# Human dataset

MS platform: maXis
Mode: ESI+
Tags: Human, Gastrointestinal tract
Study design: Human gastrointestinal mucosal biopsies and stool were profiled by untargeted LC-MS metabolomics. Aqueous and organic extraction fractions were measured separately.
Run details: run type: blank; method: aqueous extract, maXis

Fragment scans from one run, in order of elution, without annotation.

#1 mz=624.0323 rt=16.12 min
477.988 6
540.004 13
558.015 5
622.029 100

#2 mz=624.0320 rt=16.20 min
477.988 5
540.004 11
622.029 100

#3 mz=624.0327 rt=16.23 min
477.988 4
540.004 12
558.014 4
622.029 100

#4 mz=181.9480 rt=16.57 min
81.085 11
93.937 11
95.973 11
97.934 9
97.967 100
98.971 9
99.945 11
100.929 21
101.944 8
104.002 8
108.957 9
113.962 24
116.967 8
118.941 13
119.946 8
126.969 9
132.903 10
132.968 8
139.958 11
140.958 9
141.019 10
141.958 18
142.893 11
143.906 12
152.055 9
159.961 10
168.904 11
176.970 8

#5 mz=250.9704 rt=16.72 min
97.957 11
112.905 11
113.959 17
114.963 8
115.958 100
116.051 11
117.954 10
127.887 11
132.917 10
133.967 56
136.071 10
152.934 9
160.914 13
168.923 18
173.062 11
173.862 9
174.882 11
177.915 10
181.934 14
188.966 8
194.962 9
198.931 12
203.946 12
208.937 10
209.938 10
213.903 9
227.896 11
229.987 10

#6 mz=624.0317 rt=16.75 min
477.987 5
540.004 11
622.029 100

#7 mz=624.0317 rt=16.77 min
477.988 5
540.003 12
558.013 4
622.029 100

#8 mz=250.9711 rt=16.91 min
69.098 8
99.983 10
104.105 7
113.963 19
115.958 100
116.958 24
117.955 11
130.906 12
131.913 7
133.968 49
149.918 8
151.982 23
165.884 9
165.925 10
167.918 8
174.982 9
180.914 8
184.927 12
188.892 13
189.117 9
192.877 12
194.965 10
198.926 17
199.849 8
207.875 11
211.988 7
227.959 8
235.961 10

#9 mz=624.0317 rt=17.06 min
477.988 5
540.004 12
622.029 100

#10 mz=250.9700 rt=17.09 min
72.944 8
75.103 7
106.035 8
109.972 6
113.960 9
114.962 13
115.959 100
116.960 10
117.955 7
132.899 9
133.969 25
136.932 7
148.086 8
150.912 8
150.937 7
152.945 6
157.893 7
160.907 8
164.010 6
167.917 13
173.866 7
179.007 8
183.926 9
184.887 6
186.019 7
196.854 8
203.936 10
245.852 6

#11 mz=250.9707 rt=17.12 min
113.963 10
114.959 16
115.958 100
116.960 18
116.976 11
123.009 7
131.971 17
133.967 34
137.093 10
143.038 7
149.908 9
150.986 9
151.979 7
167.916 8
168.914 8
169.074 8
170.959 7
172.117 10
174.898 8
184.004 9
190.933 11
195.826 7
199.897 8
203.934 8
217.937 9
223.851 8
245.964 8
247.854 7

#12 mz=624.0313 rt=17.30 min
477.986 6
540.005 12
622.029 100

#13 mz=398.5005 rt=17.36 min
100.975 17
115.958 100
116.962 31
117.959 26
133.969 46
141.944 15
159.966 15
168.021 18
175.977 22
204.970 25
227.926 25
246.916 21
247.927 37
249.924 20
269.938 23
285.952 15
288.932 22
290.929 22
295.976 37
316.982 23
325.991 16
326.986 22
329.953 17
331.952 29
332.217 21
353.962 21
373.959 35
393.969 44

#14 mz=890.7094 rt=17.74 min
110.070 50
120.080 100
121.079 24
129.101 82
132.078 26
136.077 30
143.117 23
159.087 27
169.095 32
183.149 23
199.103 27
200.142 28
216.135 29
230.118 29
240.130 24
243.184 22
244.127 29
327.125 24
401.201 24
417.179 23
476.841 23
567.263 22
592.340 22
675.340 23
705.375 23
762.415 49
785.943 22
864.432 24

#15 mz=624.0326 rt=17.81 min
477.988 5
540.005 12
558.015 4
622.029 100

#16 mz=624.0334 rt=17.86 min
475.992 4
477.987 6
540.005 14
558.016 4
622.029 100

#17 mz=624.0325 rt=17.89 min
393.970 4
477.987 6
540.004 14
558.016 4
622.029 100

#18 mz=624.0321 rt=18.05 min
477.986 6
540.005 13
558.016 4
622.029 100

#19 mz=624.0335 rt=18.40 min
477.988 6
540.004 15
558.015 4
622.029 100

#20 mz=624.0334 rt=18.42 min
477.988 6
540.005 12
558.017 4
622.029 100

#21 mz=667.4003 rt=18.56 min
115.085 6
178.115 6
247.163 6
253.061 6
260.806 6
265.803 6
301.149 6
325.995 6
352.285 6
357.145 6
359.143 6
391.267 6
413.969 6
441.368 6
476.001 8
477.982 6
478.049 6
490.873 7
524.988 6
540.001 12
544.028 8
621.409 6
622.026 100
622.107 7
622.122 10
623.034 19
664.458 8
667.399 54

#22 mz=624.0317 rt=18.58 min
477.985 7
540.004 14
558.013 6
622.028 100

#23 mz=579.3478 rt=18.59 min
131.031 8
151.142 7
158.961 10
181.055 10
204.039 8
241.931 9
264.259 8
284.892 8
286.858 7
296.910 7
301.142 9
303.180 9
305.055 8
309.131 8
319.147 7
325.209 9
339.163 7
342.107 7
361.225 10
396.902 7
403.875 7
407.137 8
452.775 7
463.223 8
576.389 9
576.890 7
577.400 8
579.347 100

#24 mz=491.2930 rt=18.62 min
95.093 17
139.041 12
155.992 11
158.958 12
192.916 14
204.843 11
205.971 12
245.020 13
259.949 13
263.122 15
270.068 13
279.143 12
304.774 13
306.052 10
308.911 11
320.989 10
345.257 10
365.165 13
371.217 12
375.261 10
387.740 10
402.707 16
406.696 15
422.722 10
423.269 11
445.738 14
489.296 13
491.293 100

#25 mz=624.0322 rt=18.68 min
393.969 4
475.989 4
477.989 4
540.003 13
558.014 5
622.028 100

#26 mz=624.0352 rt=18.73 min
393.968 4
475.991 5
477.989 7
540.007 14
558.017 5
622.031 100

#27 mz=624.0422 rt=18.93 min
477.995 5
540.013 14
558.024 5
622.039 100

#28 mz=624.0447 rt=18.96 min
477.995 7
540.015 13
558.026 5
622.040 100

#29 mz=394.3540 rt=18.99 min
106.068 2
115.968 2
117.013 2
134.098 19
135.100 9
150.136 2
161.100 2
172.116 2
173.012 3
181.057 2
184.940 3
185.011 4
189.007 2
189.034 2
190.998 2
203.147 2
204.191 2
205.061 2
229.032 2
264.042 2
291.190 2
303.249 2
322.257 6
323.266 5
349.241 2
384.410 2
384.893 3
394.353 100

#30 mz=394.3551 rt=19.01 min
106.068 2
121.065 2
126.980 2
134.099 11
135.103 2
141.028 2
158.998 3
174.020 2
185.079 2
192.872 2
199.004 2
200.995 2
205.019 2
213.043 2
253.078 2
282.235 2
294.269 2
303.240 2
308.165 2
310.168 2
312.873 2
323.210 2
323.266 2
324.294 2
333.830 2
373.203 2
388.025 2
394.354 100

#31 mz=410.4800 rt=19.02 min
96.911 8
115.016 10
121.104 9
151.012 7
168.108 8
184.078 23
186.083 11
205.202 8
213.043 16
214.258 9
215.257 9
217.060 10
229.900 8
242.287 11
254.071 10
254.321 11
257.173 10
264.271 39
265.282 9
270.315 9
298.348 10
328.179 11
340.225 9
349.818 8
366.376 8
374.064 8
375.996 9
410.482 100

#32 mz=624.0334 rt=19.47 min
393.969 4
477.989 5
540.004 13
558.013 4
622.029 100

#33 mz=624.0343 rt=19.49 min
475.991 5
477.989 7
540.006 14
558.016 6
622.029 100

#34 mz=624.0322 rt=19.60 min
393.969 4
477.990 6
540.005 16
558.016 6
622.029 100

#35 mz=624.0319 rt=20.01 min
393.969 4
477.987 6
540.005 16
558.014 5
622.029 100
